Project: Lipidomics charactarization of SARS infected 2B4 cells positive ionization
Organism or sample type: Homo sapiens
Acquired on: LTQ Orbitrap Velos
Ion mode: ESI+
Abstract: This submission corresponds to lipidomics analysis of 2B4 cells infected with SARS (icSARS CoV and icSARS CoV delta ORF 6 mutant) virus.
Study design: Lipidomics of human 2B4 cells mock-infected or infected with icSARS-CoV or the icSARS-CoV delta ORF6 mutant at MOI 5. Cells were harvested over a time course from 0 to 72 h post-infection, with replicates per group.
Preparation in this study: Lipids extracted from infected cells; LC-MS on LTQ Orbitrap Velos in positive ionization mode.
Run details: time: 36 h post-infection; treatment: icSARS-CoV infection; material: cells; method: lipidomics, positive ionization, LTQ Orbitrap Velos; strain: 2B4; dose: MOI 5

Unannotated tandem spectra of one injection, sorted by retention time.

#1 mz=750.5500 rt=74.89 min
strong (>30%): 732.6154 390.2845 387.3144 364.2646
medium (5-30%): 626.6125 609.5561 392.2741 361.3044 359.1936 266.3099
weak (<5%): 707.7026 386.4352 366.3395 365.2382

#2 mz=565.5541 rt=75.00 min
strong (>30%): 547.4404 309.3295 291.3466 281.3194 253.2845
medium (5-30%): 556.9529 548.3807 530.1248 505.1094 353.2972 341.2894 327.3656 297.3387 263.2774 258.1981 239.2885 225.2381 211.2248 183.1584 169.1977 155.1784 141.1360 139.1074 127.1162 125.0905 123.1073 112.9590
weak (<5%): 503.3028 491.1530 478.2524 477.1780 465.5108 337.1636 257.2163 235.2960 151.1670

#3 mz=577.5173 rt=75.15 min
strong (>30%): 577.5225 265.2207 239.2001
medium (5-30%): 569.0626 503.5392 321.2658 313.2540 247.1871 135.0989
weak (<5%): 560.5252 559.5981 521.5231 504.5342 341.3934 303.2817 299.0920 297.3329 295.2039 267.1995 266.1028 251.2589 248.1171 221.2201 201.2168 177.1763 165.1243 163.1507 153.1548 151.1345 149.1277 139.1211 137.0810 123.0742 121.1406

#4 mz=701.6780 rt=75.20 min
strong (>30%): 419.4030 401.4783 391.4171 373.4500
medium (5-30%): 701.6731 683.4912 364.3493 363.3828 351.2106 349.4318 323.3352 307.3287 293.3420 289.3097 275.2165 247.2123 233.2021 207.2176 205.1881 163.1687
weak (<5%): 684.7118 524.5556 365.2692 345.3282 337.3312 335.3386 331.4063 317.3896 279.2964 277.2817 261.2215 249.1286 193.1966 191.2008 184.1306 165.1168

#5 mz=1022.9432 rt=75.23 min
strong (>30%): 1006.0329 677.7472
medium (5-30%): 1004.9522 968.5089 962.4511 906.6277 782.7703 742.8859 740.8939 738.8575 737.7330 721.7175 713.9221 710.8475 675.8251 671.5514 665.6924 652.4895 637.6950 628.7687 626.5688
weak (<5%): 989.5446 886.6915 769.2278 766.9484 756.4617 735.6814 711.9547 687.6915 678.4413 655.6662 655.0409 653.7319 619.8217 604.6274 547.4169

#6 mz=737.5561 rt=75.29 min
strong (>30%): 719.4753 663.6382 263.2680
medium (5-30%): 725.4571 720.3037 686.5374 666.3294 643.8621 630.6753 625.7293 613.7544 604.6439 602.1559 596.4559 595.7092 591.7366 584.3567 583.6282 578.5502 555.7068 520.3717 509.5119 475.3777 473.5047 457.3607 450.4673 369.3437 368.2615 353.2598 346.3138 301.3618 245.1902 201.0795 184.9399 184.0256 155.1098

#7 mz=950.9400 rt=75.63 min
strong (>30%): 677.7183 551.4905
medium (5-30%): 933.9559 865.6015 691.7960 663.7996 651.5928 649.7255 605.6343 565.6104 552.1152 537.5947
weak (<5%): 933.1129 819.6102 695.7384 678.3621 641.7969 635.5497 621.6786 603.6483 591.5275 579.5954 447.5376 420.2365 269.2468

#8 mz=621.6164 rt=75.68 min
strong (>30%): 365.3983 347.3336 309.3598 297.3153 239.1659 225.2015 197.1959 183.1312 169.0649 155.1219
medium (5-30%): 612.8160 604.5389 603.5968 566.3545 565.4048 546.5726 544.3552 348.3941 281.2984 267.3304 257.2510 253.3072 221.2768 211.2490 141.1216 127.1384 113.0987
weak (<5%): 605.4910 561.4551 545.4744 523.4547 381.3881 298.3138 179.1633 165.1531 137.1587

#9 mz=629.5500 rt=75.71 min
strong (>30%): 342.2812 341.2891
medium (5-30%): 345.2606 343.3158 289.2747 271.2516
weak (<5%): 612.4332 611.3729 573.6359 555.5385 395.3466 361.3201 346.3312 339.3260 327.2808 267.3179 203.1466 189.1870 187.0885 163.1190

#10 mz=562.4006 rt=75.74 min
strong (>30%): 544.6497
medium (5-30%): 553.8372 545.7029 527.6660 506.5958 502.7533 470.4194 462.4609 432.5147 414.6933 404.4549 346.3763 341.3793 339.2773 270.1973 256.3074 251.7567
weak (<5%): 534.5902 528.5554 520.2188 515.9179 485.4153 478.4651 469.4612 436.2007 418.4314 399.3612 391.2895 385.3324 357.1790 328.8538 326.3797 323.3123 309.1407 292.0826 237.2498

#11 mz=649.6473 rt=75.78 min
strong (>30%): 631.7248 393.3902 375.3557 337.3069 297.3027 253.2412 239.1432 225.2150 211.1514 183.1357 169.0882 155.1846
medium (5-30%): 632.6283 621.3626 619.8264 593.4719 392.3591 391.4187 374.3314 373.4373 365.3963 347.3984 309.2670 295.2500 281.2378 267.3109 257.2591 221.2191 197.1323 193.2333 184.0395 167.1524 141.1414 137.1694 127.0720
weak (<5%): 613.1977

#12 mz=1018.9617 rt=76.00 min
strong (>30%): 719.7368 717.7236 605.5948
medium (5-30%): 1002.0374 745.7433 691.7676 689.6749 663.7238 633.6167 577.5975
weak (<5%): 718.4799 661.7592 635.6712

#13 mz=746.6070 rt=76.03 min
strong (>30%): 605.5958 183.9992
medium (5-30%): 703.5079
weak (<5%): 728.7318 704.5316 606.9093 463.2012

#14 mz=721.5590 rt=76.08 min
strong (>30%): 704.5189 661.4922 606.5020 595.4008 184.0381
medium (5-30%): 703.6483 597.6440 185.0991
weak (<5%): 686.5694 679.7950 657.2286 605.8890 581.6246 580.6002 578.8858 565.3320 386.2919 364.4208

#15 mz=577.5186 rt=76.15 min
strong (>30%): 577.5258 265.2172 239.2557
medium (5-30%): 503.6006 321.3035 247.2968 149.1196
weak (<5%): 569.0505 560.3819 559.4927 521.5939 341.4007 337.3366 313.3211 303.3327 297.3035 283.2664 266.1387 255.1587 237.2319 221.2016 201.2500 187.1971 179.2191 177.2146 173.1767 165.1653 163.1815 153.1181 151.1373 137.1626 135.1509 123.1398 121.1451

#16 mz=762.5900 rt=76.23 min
strong (>30%): 184.0346
medium (5-30%): 577.5441 186.0055 185.0940
weak (<5%): 744.7990 719.6218 621.5803 385.2953 378.3320

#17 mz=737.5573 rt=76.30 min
strong (>30%): 719.5051 663.4900 601.5716 475.3129 263.2551
medium (5-30%): 720.4988 702.0200 681.5535 664.5571 625.6346 613.5751 608.5453 602.8832 596.6396 583.6251 576.6230 573.0796 528.4092 519.2416 515.6747 483.0703 473.4965 469.4617 465.5696 455.4533 453.3137 425.4088 419.2507 379.3142 328.2889 319.3134 307.3722 283.2291 199.2420 185.0488 184.0683

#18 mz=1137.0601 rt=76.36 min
strong (>30%): 863.8618 862.8643 835.8438
medium (5-30%): 861.8959 834.8145
weak (<5%): 865.1782 833.9097

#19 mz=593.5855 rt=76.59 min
strong (>30%): 585.1115 575.5680 337.3999 281.3333
medium (5-30%): 586.0878 577.4680 576.5240 565.2476 551.4764 537.4278 467.4612 459.1139 449.9802 427.4442 385.3531 341.3614 327.3910 310.3281 291.3511 268.1651 267.3189 253.2508 239.2710 197.2161 183.1945 155.1899 141.0800 137.1105
weak (<5%): 564.4167 547.5517 519.4313 362.2201 351.2866 311.3479 229.7544 199.0717

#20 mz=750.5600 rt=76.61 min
strong (>30%): 732.6142 390.2922 387.3017 364.2206
medium (5-30%): 609.5072 392.3098 365.1655 361.2217 359.2950
weak (<5%): 707.6090 626.5212 393.0394 266.2101 184.1971

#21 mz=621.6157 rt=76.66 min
strong (>30%): 603.6030 325.3225 319.3179 309.3218 281.2827 211.2539 197.2163 183.2221 169.1436 155.1982 141.1337
medium (5-30%): 606.5139 604.8114 593.5543 586.5342 565.4718 561.4348 520.2956 515.5172 509.3113 488.3230 481.2926 410.2598 375.3654 365.3351 353.2924 347.4245 338.4127 313.3167 310.3328 291.3055 285.0981 267.1982 239.2430 225.2717 165.1466

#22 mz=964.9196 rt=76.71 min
strong (>30%): 691.7057 663.6896 579.5565
weak (<5%): 551.6292

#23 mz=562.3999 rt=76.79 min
strong (>30%): 545.3134 544.4615 280.2935 279.2503
medium (5-30%): 553.8452 552.1702 545.9394 535.0620 526.4882 516.7242 483.4955 482.3608 479.1904 477.2316 460.4991 451.0142 431.4347 427.2679 420.4976 405.4975 389.3017 382.3721 380.2769 369.4478 344.3836 340.3974 333.3577 331.9510 326.9255 312.1138 264.0658 255.1166 241.1416 240.1010 210.2678 133.0004

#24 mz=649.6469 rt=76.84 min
strong (>30%): 631.7963 393.3340 375.4179 337.3628 297.2032 253.1882 239.1894 225.2589 197.2018 183.1156 169.1471 155.1383
medium (5-30%): 632.7233 630.6998 593.4028 590.5408 562.3586 394.3591 384.3162 367.4272 339.2911 338.4073 298.0905 295.2439 284.2477 281.2690 267.3298 235.2499 221.1276 211.1597 198.0731 181.1774 165.1630 150.9888 145.1150 141.0810

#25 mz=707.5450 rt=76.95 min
strong (>30%): 184.0011
medium (5-30%): 689.5992 592.4913 583.5995 581.4542 186.0192 185.0461
weak (<5%): 695.5787 690.4671 665.2767 647.5848 621.7589 601.1751 580.5022 561.8687 551.5467 321.9271 186.9726

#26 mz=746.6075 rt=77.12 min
strong (>30%): 605.5997 184.0308
medium (5-30%): 703.5630
weak (<5%): 729.5405 728.5679 704.5263 604.8705

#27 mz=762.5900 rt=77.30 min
strong (>30%): 184.0189
medium (5-30%): 577.5900 186.0415 185.0521
weak (<5%): 745.7400 744.4374 727.0602 719.6147 621.6216 385.3970 378.2493

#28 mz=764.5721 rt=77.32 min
strong (>30%): 623.5718
medium (5-30%): 747.6139 746.8970 705.4842 521.4965 519.5548 507.5949 493.5486 483.4629 406.4003 387.2943 378.3032 307.2786 184.0256
weak (<5%): 748.4621 731.7809 729.8477 722.4896 721.5793 676.2092 663.6367 640.7136 627.7303 609.4202 579.5415 569.6078 548.0341 522.7756 491.7007 469.3204 437.1605 404.3227 283.3290 265.1797 198.0099 185.0729

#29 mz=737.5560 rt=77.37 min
strong (>30%): 719.8429 663.6747 263.3006
medium (5-30%): 720.7025 718.9273 702.7711 664.4692 659.7706 650.5371 617.7488 613.6279 611.4875 601.6686 600.6513 596.6198 595.6028 591.6402 583.5939 565.4999 519.3547 509.6837 491.3618 475.3787 473.4208 421.3694 401.3084 383.3774 377.3467 357.3772 310.2708 294.3185 277.0947 186.9475 184.0259 163.1200 155.1236

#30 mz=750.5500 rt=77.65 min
strong (>30%): 390.2921 387.3054 364.2455
medium (5-30%): 732.5661 707.5455 609.5912 392.3026 365.1954 361.2372 359.3138
weak (<5%): 733.8224 715.4942 663.5785 626.7400 510.2961 386.4159 366.3295 266.2839 184.0585

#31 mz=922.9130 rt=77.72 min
strong (>30%): 905.7924 904.5894 663.6232 662.6809 641.0359
medium (5-30%): 901.3112 887.8893 865.7043 863.6076 862.3792 837.6494 738.9603 665.4979 653.5281 649.7534 639.3916 636.7166 635.7459 623.6311 619.9502 603.7128 578.8442 577.7162 573.4738 566.0440 537.5180 535.0022 520.5822 486.4185 371.3288 302.9724 272.0175 265.0989
weak (<5%): 485.3986 367.3313 287.0111

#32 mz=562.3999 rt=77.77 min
strong (>30%): 545.4410 544.4037 526.5757
medium (5-30%): 548.2028 539.9002 534.7104 530.4543 527.5158 518.6518 516.4100 502.6595 488.2321 475.4351 474.8239 461.1995 453.4815 448.3088 417.2877 415.3541 413.1649 393.1229 355.1761 325.1635 306.2774 304.2001 291.0250 283.2748 261.3001 256.2495 238.1780 234.2450 219.1974 214.2139 196.1181 193.2068 189.2437

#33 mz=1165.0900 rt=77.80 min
strong (>30%): 891.8763 890.8988 863.8427 862.8215
medium (5-30%): 889.9644 861.8881
weak (<5%): 893.0102 835.8546

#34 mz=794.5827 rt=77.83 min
strong (>30%): 653.5654 523.4826 183.9898
medium (5-30%): 777.6849 776.6880 735.6028 614.7183 551.6522 549.5809 537.5553 535.5471 521.4683 495.4321 459.3990 457.2745
weak (<5%): 751.7107 736.4185 654.6479 639.6603 632.7244 577.5534 526.4771 522.4284 507.7283 437.4709 264.2300

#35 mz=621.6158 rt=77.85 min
strong (>30%): 621.6201 603.7448 365.4439
medium (5-30%): 613.0817 604.5961 603.0781 587.4116 584.6143 577.7429 565.3326 561.4441 537.7050 393.2701 369.2946 351.3922 348.1820 337.2852 333.3143 313.8844 309.2318 297.3583 281.3015 280.3481 267.2164 243.2558 225.2711 221.1045 211.1908 197.1403 193.1700 184.1432 183.2067 169.2005 155.1086 141.0952 113.1109

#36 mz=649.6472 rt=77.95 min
strong (>30%): 632.7527 631.5674 593.4727 365.4210 325.3322 309.3162 239.2921 183.1011
medium (5-30%): 633.4382 619.6081 592.4849 589.6351 575.4385 565.7446 519.4568 410.8406 392.7519 377.3662 368.4438 353.3816 348.2387 339.3440 337.3682 297.2890 291.3307 267.2929 253.2771 225.1720 223.1804 211.2289 197.2356 169.1575 155.1376 151.1557 141.0621 127.1346

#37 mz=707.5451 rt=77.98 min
strong (>30%): 184.0047
medium (5-30%): 690.7585 689.6281 592.4991 583.6539 581.3909 186.0500 185.0151
weak (<5%): 679.6303 651.6356 647.5923 595.2607 580.4801 561.5267 267.1960

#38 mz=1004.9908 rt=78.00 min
strong (>30%): 988.0446 987.1535 981.6860 949.5685 920.5911 919.5823 883.5578 768.8013 741.6179 718.0413 705.6949 703.5484 677.6829 665.6599 605.5902 604.6429 548.7090 519.1886
medium (5-30%): 975.8231 958.5576 934.7592 879.8785 868.5364 771.3665 731.8710 704.1719 691.7090 662.5278 626.5262 600.0970 592.8254 581.7071 515.2592 454.3851 309.3004 289.7230

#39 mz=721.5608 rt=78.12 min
strong (>30%): 704.5290 703.6588 661.5376 606.5525 595.4385 184.0303
medium (5-30%): 686.0040 677.5724 597.5944 565.4954 445.3412 185.0510
weak (<5%): 665.6866 620.8268 616.7007 609.6025 605.2358 596.6713 581.5383 580.6862 578.4620 575.6685 547.6015 515.4141 479.3513 473.3278 465.2760 455.4262 382.3651 339.2932 263.0041 132.1364

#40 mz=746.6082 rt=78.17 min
strong (>30%): 605.6100 184.0212
medium (5-30%): 703.5610
weak (<5%): 729.5331 704.6333 623.5808 184.9690
